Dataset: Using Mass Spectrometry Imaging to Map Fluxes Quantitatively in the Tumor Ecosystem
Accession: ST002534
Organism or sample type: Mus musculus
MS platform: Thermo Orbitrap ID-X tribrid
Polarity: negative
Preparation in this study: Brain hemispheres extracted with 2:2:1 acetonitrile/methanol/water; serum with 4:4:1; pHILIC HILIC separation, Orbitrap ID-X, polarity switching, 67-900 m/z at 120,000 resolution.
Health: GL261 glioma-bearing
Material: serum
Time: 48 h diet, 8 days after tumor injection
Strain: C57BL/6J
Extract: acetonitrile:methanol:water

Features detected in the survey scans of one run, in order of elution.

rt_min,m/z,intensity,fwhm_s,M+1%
5.78,134.866,9.2e4,7,-
5.78,93.002,5.7e4,47,-
5.78,194.942,9.1e3,13,-
5.78,116.929,6.9e3,24,-
5.78,155.949,6.9e3,11,-
5.78,370.869,5.7e3,13,-
5.78,194.908,4.8e3,15,-
5.78,210.932,4.8e3,9,-
5.78,311.172,4.3e3,15,-
5.78,284.125,3.7e3,17,-
5.78,198.956,3.1e3,13,-
5.78,284.128,2.9e3,9,-
5.78,318.982,2.5e3,17,-
5.82,256.237,1.1e5,49,-
5.82,174.957,2.6e4,20,-
5.82,208.935,2.2e4,9,-
5.82,171.139,1.2e4,49,-
5.82,208.937,8.1e3,9,-
5.82,96.970,5.0e3,39,-
5.82,189.077,4.6e3,11,-
5.82,252.055,4.6e3,11,-
5.82,219.175,2.6e3,56,-
5.82,327.233,2.6e3,75,-
5.85,438.985,8.8e3,11,39
5.85,237.127,6.1e3,99,-
5.85,282.252,5.3e3,49,-
5.85,250.039,4.7e3,9,-
5.85,227.104,3.9e3,34,-
5.85,185.157,3.0e3,45,-
5.85,209.032,2.7e3,30,-
5.85,299.993,2.7e3,11,-
5.89,195.052,6.6e4,11,15
5.89,201.072,4.1e4,9,-
5.89,361.008,3.0e4,11,-
5.89,96.978,2.3e4,13,-
5.89,89.026,1.9e4,28,-
5.89,198.061,1.5e4,13,-
5.89,283.030,1.4e4,11,-
5.89,362.011,1.2e4,13,-
5.89,245.062,1.2e4,11,-
5.89,141.017,8.5e3,13,-
5.89,364.018,7.4e3,15,-
5.89,284.033,7.4e3,15,-
5.89,363.014,7.4e3,13,-
5.89,360.011,7.1e3,11,-
5.89,198.063,7.0e3,11,-
5.89,96.961,6.8e3,13,-
5.89,143.108,6.8e3,172,-
5.89,298.990,6.6e3,13,-
5.89,200.068,6.5e3,13,-
5.89,153.017,6.1e3,11,-
5.89,199.064,6.0e3,13,-
5.89,200.070,5.4e3,9,-
5.89,93.010,3.8e3,43,-
5.89,91.024,3.7e3,30,-
5.89,142.020,3.6e3,13,-
5.89,365.020,3.0e3,9,-
5.89,430.994,2.8e3,56,-
5.89,169.099,2.7e3,32,-
5.92,79.958,1.0e5,11,-
5.92,102.028,9.9e4,11,-
5.92,114.028,9.4e4,11,-
5.92,371.120,9.1e4,11,-
5.92,91.031,8.2e4,15,-
5.92,359.121,7.8e4,9,-
5.92,362.131,7.3e4,9,-
5.92,78.959,6.9e4,17,-
5.92,360.124,6.1e4,9,-
5.92,361.127,5.2e4,9,-
5.92,144.039,5.0e4,11,-
5.92,372.123,4.5e4,11,-
5.92,242.052,4.0e4,13,29
5.92,115.032,3.9e4,11,-
5.92,363.134,3.6e4,9,-
5.92,373.126,3.3e4,11,33
5.92,183.070,2.8e4,9,17
5.92,162.049,2.6e4,11,-
5.92,364.137,2.4e4,9,-
5.92,164.056,2.3e4,11,-
5.92,217.032,1.8e4,15,-
5.92,365.140,1.5e4,9,34
5.92,243.055,1.3e4,11,-
5.92,145.043,1.2e4,13,-
5.92,550.181,1.2e4,11,-
5.92,119.036,1.1e4,19,-
5.92,104.035,1.1e4,13,-
5.92,551.184,1.0e4,11,-
5.92,120.038,9.3e3,11,-
5.92,548.175,9.2e3,9,-
5.92,185.076,9.0e3,11,-
5.92,283.033,8.9e3,15,-
5.92,131.036,8.2e3,21,-
5.92,245.064,8.0e3,19,-
5.92,552.188,7.7e3,11,-
5.92,553.191,6.5e3,11,-
5.92,105.038,5.5e3,15,-
5.92,286.040,5.3e3,11,-
5.92,149.046,5.3e3,13,-
5.92,466.105,5.2e3,9,-
5.92,463.095,4.1e3,9,-
5.92,197.040,4.1e3,24,-
5.92,118.981,4.0e3,13,-
5.92,239.080,4.0e3,9,-
5.92,112.988,3.9e3,28,-
5.92,285.037,3.9e3,13,-
5.92,296.942,3.6e3,11,-
5.92,261.038,3.5e3,11,-
5.92,225.062,3.4e3,11,-
5.92,282.034,3.3e3,13,-
5.92,201.038,3.0e3,15,-
5.92,166.062,2.9e3,15,-
5.92,153.018,2.8e3,9,-
5.92,209.031,2.7e3,43,-
5.92,80.975,2.6e3,24,-
5.92,473.241,2.5e3,9,-
5.96,216.037,1.2e5,9,11
5.96,218.043,5.1e4,13,12
5.96,217.030,4.7e4,13,24
5.96,217.040,4.1e4,15,-
5.96,366.110,2.9e4,11,-
5.96,146.045,2.7e4,11,-
5.96,119.035,2.1e4,11,-
5.96,104.034,1.4e4,11,-
5.96,219.046,1.0e4,13,-
5.96,74.024,1.0e4,11,-
5.96,549.178,9.8e3,11,-
5.96,191.020,9.2e3,34,-
5.96,258.992,7.4e3,13,-
5.96,311.169,7.0e3,77,-
5.96,191.022,5.8e3,28,-
5.96,120.039,5.7e3,11,-
5.96,258.994,5.6e3,13,-
5.96,147.048,5.5e3,13,-
5.96,125.024,4.8e3,32,-
5.96,134.046,4.5e3,30,-
5.96,547.171,4.4e3,9,-
5.96,554.193,4.3e3,9,-
5.96,221.053,3.8e3,11,-
5.96,376.135,3.7e3,9,-
5.96,149.047,3.6e3,11,-
6.00,298.115,8.5e4,8,34
6.00,301.125,1.4e4,13,34
6.00,129.019,9.6e3,21,-
6.00,382.049,7.9e3,19,-
6.00,145.051,6.7e3,64,-
6.00,117.038,4.6e3,11,-
6.00,80.966,3.5e3,34,-
6.00,133.043,3.4e3,29,-
6.00,375.950,3.2e3,17,-
6.03,113.025,1.5e5,15,-
6.03,92.035,1.4e5,15,-
6.03,79.958,1.9e4,17,-
6.03,286.978,4.2e3,10,-
6.03,152.047,4.1e3,21,-
6.03,152.048,3.8e3,17,-
6.03,121.041,2.5e3,24,-
6.07,124.011,4.6e4,21,17
6.07,81.953,4.4e4,15,-
6.07,79.958,3.0e4,15,-
6.07,124.012,1.9e4,17,-
6.07,202.072,1.6e4,13,-
6.07,335.095,7.1e3,15,-
6.07,124.052,5.9e3,6,-
6.07,874.097,5.8e3,8,-
6.07,396.020,4.1e3,10,-
6.10,624.067,6.2e4,10,28
6.10,749.082,3.0e4,10,32
6.10,250.025,2.4e4,10,-
6.10,521.034,1.3e4,10,-
6.10,80.965,1.2e4,13,-
6.10,284.270,9.1e3,17,-
6.10,374.037,7.3e3,10,-
6.10,646.049,6.6e3,10,-
6.10,187.061,4.7e3,15,-
6.10,771.064,3.1e3,10,-
6.10,309.109,3.1e3,10,-
6.10,134.036,2.5e3,30,-
6.10,285.135,2.5e3,26,-
6.14,271.005,6.6e4,15,5
6.14,297.973,2.6e4,17,-
6.14,124.014,1.4e4,10,-
6.14,157.125,1.4e4,15,-
6.14,106.981,1.3e4,13,-
6.14,124.018,7.2e3,6,-
6.14,124.051,5.4e3,15,-
6.14,124.020,3.6e3,13,-
6.14,155.036,3.4e3,10,-
6.14,124.026,3.2e3,10,-
6.14,80.957,3.1e3,10,-
6.14,250.021,2.6e3,10,-
6.17,307.082,5.8e4,21,33
6.17,286.060,1.2e4,10,-
6.17,289.070,5.9e3,10,-
6.17,173.425,4.1e3,34,-
6.17,288.067,3.5e3,10,-
6.21,306.078,1.2e5,12,-
6.21,381.111,1.5e4,8,-
6.21,130.051,1.2e4,10,-
6.21,384.122,9.9e3,6,-
6.21,286.063,6.9e3,13,-
6.21,155.035,5.7e3,10,-
6.21,287.063,5.5e3,10,-
6.21,310.090,5.1e3,15,-
6.21,383.052,4.3e3,10,-
6.24,87.009,4.7e4,15,-
6.24,119.035,4.6e4,10,-
6.24,216.036,3.8e4,8,-
6.24,218.043,3.0e4,8,17
6.24,145.042,2.5e4,10,-
6.24,318.096,1.5e4,10,35
6.24,218.045,1.5e4,8,-
6.24,242.080,1.5e4,8,-
6.24,171.006,1.1e4,10,-
6.24,218.033,1.1e4,10,-
6.24,73.021,1.0e4,10,-
6.24,132.038,1.0e4,15,-
6.24,120.038,9.9e3,12,-
6.24,439.170,9.6e3,8,-
6.24,321.106,9.4e3,12,-
6.24,171.008,7.5e3,10,-
6.24,364.018,7.5e3,15,-
6.24,174.017,7.4e3,8,-
6.24,256.096,7.4e3,10,-
6.24,242.082,7.0e3,10,-
6.24,547.171,6.6e3,8,-
6.24,245.090,6.5e3,8,-
6.24,260.023,6.1e3,12,-
6.24,165.059,5.5e3,32,-
6.24,436.160,5.4e3,8,-
6.24,256.098,5.2e3,8,-
6.24,437.164,5.0e3,8,-
6.24,259.106,5.0e3,8,-
6.24,239.115,4.7e3,10,-
6.24,219.037,4.7e3,12,-
6.24,75.963,4.7e3,15,-
6.24,438.166,4.5e3,8,-
6.24,260.026,4.4e3,10,-
6.24,310.093,4.4e3,15,-
6.24,121.042,4.1e3,32,-
6.24,197.022,4.1e3,8,-
6.24,125.025,3.5e3,34,-
6.24,331.127,3.5e3,12,-
6.24,225.064,3.4e3,8,-
6.24,150.049,3.4e3,8,-
6.24,257.099,3.3e3,8,-
6.24,448.094,3.1e3,8,-
6.24,118.041,3.1e3,21,-
6.24,285.271,2.5e3,103,-
6.27,102.028,1.3e5,10,9
6.27,370.117,1.1e5,10,-
6.27,367.107,1.0e5,10,-
6.27,114.028,9.5e4,10,-
6.27,368.110,9.3e4,10,-
6.27,369.113,8.7e4,10,-
6.27,362.131,7.3e4,10,-
6.27,359.121,7.2e4,10,-
6.27,360.124,6.6e4,10,-
6.27,115.032,6.5e4,15,-
6.27,371.120,5.6e4,10,-
6.27,144.039,5.5e4,10,-
6.27,361.127,5.3e4,10,-
6.27,131.035,4.1e4,10,11
6.27,363.134,3.6e4,10,-
6.27,162.049,3.6e4,12,-
6.27,215.035,3.3e4,15,-
6.27,183.070,3.0e4,8,-
6.27,372.123,2.8e4,12,-
6.27,72.017,2.7e4,15,-
6.27,116.035,2.5e4,17,-
6.27,373.126,2.1e4,10,-
6.27,164.056,2.1e4,12,21
6.27,85.030,2.1e4,15,-
6.27,366.110,1.9e4,12,-
6.27,364.137,1.8e4,12,-
6.27,550.180,1.7e4,10,-
6.27,103.031,1.6e4,12,-
6.27,74.024,1.5e4,8,-
6.27,365.140,1.5e4,12,-
6.27,361.008,1.5e4,17,-
6.27,549.177,1.4e4,10,-
6.27,164.057,1.3e4,17,-
6.27,551.184,1.1e4,12,-
6.27,552.187,1.0e4,12,-
6.27,185.076,1.0e4,10,-
6.27,553.191,9.7e3,10,57
6.27,387.166,9.5e3,8,-
6.27,548.174,9.0e3,12,-
6.27,324.094,8.9e3,10,-
6.27,243.055,8.3e3,19,-
6.27,149.046,8.1e3,10,-
6.27,240.001,7.5e3,8,-
6.27,283.030,7.5e3,12,-
6.27,390.176,6.5e3,8,-
6.27,328.116,6.4e3,17,-
6.27,366.143,6.3e3,12,-
6.27,105.039,5.4e3,10,-
6.27,255.226,5.3e3,15,-
6.27,239.078,5.3e3,10,-
6.27,174.018,4.6e3,8,-
6.27,185.078,4.5e3,8,-
6.27,225.061,4.5e3,15,-
6.27,149.047,4.4e3,10,-
6.27,446.087,4.4e3,8,-
6.27,86.033,4.3e3,12,-
6.27,122.045,3.9e3,8,-
6.27,445.083,3.8e3,10,-
6.27,167.066,3.7e3,10,-
6.27,330.124,2.9e3,19,-
6.27,286.041,2.7e3,8,-
6.27,261.038,2.6e3,15,-
6.27,91.041,2.5e3,27,-
6.31,313.137,1.3e5,10,21
6.31,312.134,1.2e5,10,-
6.31,91.031,7.0e4,27,-
6.31,115.031,4.6e4,15,-
6.31,189.060,3.4e4,10,-
6.31,145.043,2.4e4,10,-
6.31,116.035,2.3e4,15,-
6.31,191.067,1.7e4,8,-
6.31,91.051,1.6e4,10,-
6.31,76.971,8.8e3,15,-
6.31,316.146,7.2e3,8,-
6.31,144.067,5.4e3,10,-
6.31,112.052,5.3e3,10,-
6.31,192.070,4.8e3,8,-
6.31,329.120,4.7e3,19,-
6.31,179.060,4.7e3,23,-
6.31,341.150,3.6e3,10,-
6.31,297.153,2.8e3,37,-
6.31,98.025,2.7e3,15,-
6.31,285.037,2.5e3,10,-
6.34,128.036,1.0e5,10,5
6.34,149.056,5.9e4,11,9
6.34,102.056,5.3e4,8,12
6.34,283.114,1.2e4,10,31
6.34,75.962,7.8e3,15,-
6.34,129.039,7.3e3,13,-
6.34,362.011,7.0e3,17,-
6.34,112.052,5.3e3,13,-
6.34,327.113,5.0e3,8,-
6.38,150.059,1.5e4,11,-
6.38,243.062,8.0e3,9,-
6.38,304.028,6.9e3,13,-
6.38,326.110,6.6e3,8,-
6.38,130.089,6.4e3,13,-
6.38,288.076,5.4e3,8,-
6.38,438.985,3.2e3,15,-
6.38,149.061,2.8e3,58,-
6.38,235.173,2.6e3,72,-
6.41,147.031,1.1e5,11,5
6.41,96.961,1.2e4,13,-
6.41,148.033,1.1e4,11,-
6.41,320.011,9.9e3,9,-
6.41,180.062,7.9e3,17,-
6.41,150.040,7.8e3,11,-
6.41,116.930,5.6e3,28,-
6.41,168.028,4.7e3,8,-
6.41,244.066,4.0e3,11,-
6.41,268.050,4.0e3,9,-
6.41,150.042,3.5e3,11,-
6.41,188.104,2.6e3,22,-
6.41,257.242,2.5e3,125,-
6.45,115.040,3.5e4,9,-
6.45,96.978,2.7e4,17,-
6.45,325.126,2.0e4,9,-
6.45,261.008,1.8e4,13,15
6.45,326.130,1.4e4,6,-
6.45,328.136,1.1e4,6,-
6.45,327.132,1.0e4,6,-
6.45,194.908,8.3e3,15,-
6.45,266.034,6.5e3,9,-
6.45,396.866,4.2e3,31,-
6.45,247.094,3.9e3,13,-
6.45,266.037,3.4e3,9,-
6.45,87.045,3.1e3,80,-
6.49,319.028,1.3e5,13,16
6.49,125.900,3.7e4,73,-
6.49,167.044,2.2e4,15,-
6.49,261.010,1.3e4,15,21
6.49,336.899,8.4e3,35,-
6.49,159.035,5.8e3,9,-
6.49,397.005,5.4e3,15,-
6.49,112.988,3.6e3,15,-
6.49,356.150,3.5e3,11,-
6.49,169.050,3.4e3,15,-
6.52,313.114,6.0e4,11,-
6.52,149.075,2.7e4,11,17
6.52,314.117,2.6e4,11,-
6.52,315.120,2.2e4,11,-
6.52,145.066,1.8e4,13,-
6.52,316.123,1.1e4,11,-
6.52,291.131,7.9e3,9,-
6.52,292.135,7.0e3,6,-
6.52,167.046,6.6e3,17,-
6.52,317.127,6.3e3,11,-
6.52,322.037,6.2e3,13,-
6.52,145.053,6.2e3,11,-
6.52,168.047,4.9e3,13,-
6.52,296.038,4.7e3,11,-
6.52,329.088,3.7e3,9,-
